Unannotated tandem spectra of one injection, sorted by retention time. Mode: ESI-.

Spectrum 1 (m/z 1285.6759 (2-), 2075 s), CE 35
(624.343,65.38) (806.719,45.95) (1220.476,49.93) (1255.148,100.00) (1267.561,50.10)
(1268.787,76.51) (1276.848,25.05) (1856.828,14.86) (1995.139,23.99)

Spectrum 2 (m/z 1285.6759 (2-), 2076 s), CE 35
(937.515,23.52) (1111.565,26.32) (1203.306,18.65) (1253.362,52.10) (1260.653,10.94)
(1261.521,54.74) (1265.798,50.98) (1266.964,100.00) (1269.992,13.81) (1287.342,25.51)
(1518.075,12.90) (1762.852,11.18) (1902.182,34.35) (1948.927,12.05) (1951.785,21.09)
(1958.068,9.58) (1979.394,12.92)

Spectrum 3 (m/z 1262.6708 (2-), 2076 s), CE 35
(669.337,3.06) (930.652,4.36) (981.449,3.32) (1011.490,3.90) (1033.811,8.59)
(1223.593,4.77) (1224.223,7.65) (1227.062,4.36) (1229.792,3.18) (1232.874,39.84)
(1238.578,16.56) (1239.286,18.82) (1242.376,2.69) (1244.687,4.75) (1245.453,4.88)
(1247.930,100.00) (1483.868,4.00) (1513.810,10.97) (1514.908,7.18) (1610.838,3.92)
(1807.830,6.45) (1983.336,15.84)

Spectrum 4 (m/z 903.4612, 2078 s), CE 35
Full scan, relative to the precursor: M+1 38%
(624.491,1.01) (771.583,1.30) (815.528,22.67) (829.534,4.00) (841.657,5.04)
(859.517,100.00) (873.644,4.10) (885.520,4.06)

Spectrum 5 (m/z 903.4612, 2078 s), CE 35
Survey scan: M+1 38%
(588.641,1.02) (686.071,1.06) (771.403,1.52) (785.598,1.50) (797.447,2.22)
(798.480,1.71) (815.467,18.38) (816.580,10.33) (829.684,3.36) (830.509,1.23)
(841.456,6.71) (842.432,3.62) (859.483,100.00) (860.503,47.73) (873.536,3.88)
(874.477,3.62) (885.647,3.68) (886.682,1.56)

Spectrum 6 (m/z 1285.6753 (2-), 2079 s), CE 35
(771.743,23.77) (1139.727,18.15) (1210.530,74.71) (1257.389,100.00) (1267.252,15.73)
(1610.004,94.68) (1799.532,43.51) (1952.615,56.30) (1964.167,19.51) (1970.442,43.92)
(1975.391,50.34) (1986.951,13.89) (1990.720,32.57)

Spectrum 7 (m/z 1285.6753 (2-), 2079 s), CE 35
(744.051,16.24) (909.616,76.12) (926.519,66.55) (1022.221,15.03) (1023.593,27.71)
(1054.541,56.10) (1060.544,21.95) (1210.918,100.00) (1227.256,13.94) (1266.137,16.76)
(1612.799,32.93) (1962.349,87.50) (1986.367,21.91)

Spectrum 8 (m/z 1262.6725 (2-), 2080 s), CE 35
(506.557,2.91) (854.405,3.22) (930.720,5.00) (947.434,2.89) (951.549,4.09)
(1011.457,7.04) (1019.130,5.77) (1033.864,3.95) (1223.916,9.39) (1230.303,3.52)
(1233.015,43.99) (1238.773,25.66) (1239.531,20.86) (1241.458,3.55) (1245.093,6.80)
(1248.005,100.00) (1483.988,4.58) (1513.852,10.73) (1515.060,6.40) (1610.826,5.80)
(1611.917,4.90) (1809.132,6.38)

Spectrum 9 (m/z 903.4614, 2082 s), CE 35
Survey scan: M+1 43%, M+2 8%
(771.457,1.39) (772.400,2.53) (786.228,2.96) (797.415,1.97) (798.742,1.23)
(815.484,22.24) (816.509,11.00) (829.683,3.02) (830.544,2.49) (841.470,1.80)
(842.462,2.27) (859.488,100.00) (860.494,57.08) (873.362,6.01) (874.452,2.87)
(885.525,3.72) (886.677,2.73)

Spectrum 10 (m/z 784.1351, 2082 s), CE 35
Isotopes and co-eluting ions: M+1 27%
(346.148,44.26) (437.166,100.00) (516.979,1.82) (570.539,1.52) (592.242,3.93)
(711.759,1.92) (724.073,2.90) (737.758,3.71) (740.273,2.23) (748.285,2.28)
(753.477,11.60) (765.892,2.01) (766.657,2.08) (774.528,14.09)

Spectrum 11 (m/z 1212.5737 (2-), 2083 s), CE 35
(835.687,1.11) (1111.624,1.27) (1133.877,1.15) (1137.142,1.23) (1146.764,3.96)
(1151.157,1.79) (1152.126,2.56) (1159.590,3.03) (1160.529,7.76) (1166.982,1.84)
(1168.275,5.54) (1168.883,56.69) (1181.960,26.90) (1182.756,3.78) (1190.568,100.00)
(1191.185,85.60) (1195.904,1.76) (1198.152,1.59) (1389.199,1.08) (1987.204,2.63)

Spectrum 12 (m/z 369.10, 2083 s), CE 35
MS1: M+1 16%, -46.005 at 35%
(240.958,1.07) (247.149,1.54) (254.232,14.45) (323.106,100.00) (324.998,3.82)
(331.039,1.71) (350.917,3.64) (351.679,1.62)

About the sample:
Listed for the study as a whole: food metagenome, blank sample
Mass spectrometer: LTQ-FT (Thermo Fisher Scientific)
This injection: food: Liquid milk; organism: food metagenome
Project: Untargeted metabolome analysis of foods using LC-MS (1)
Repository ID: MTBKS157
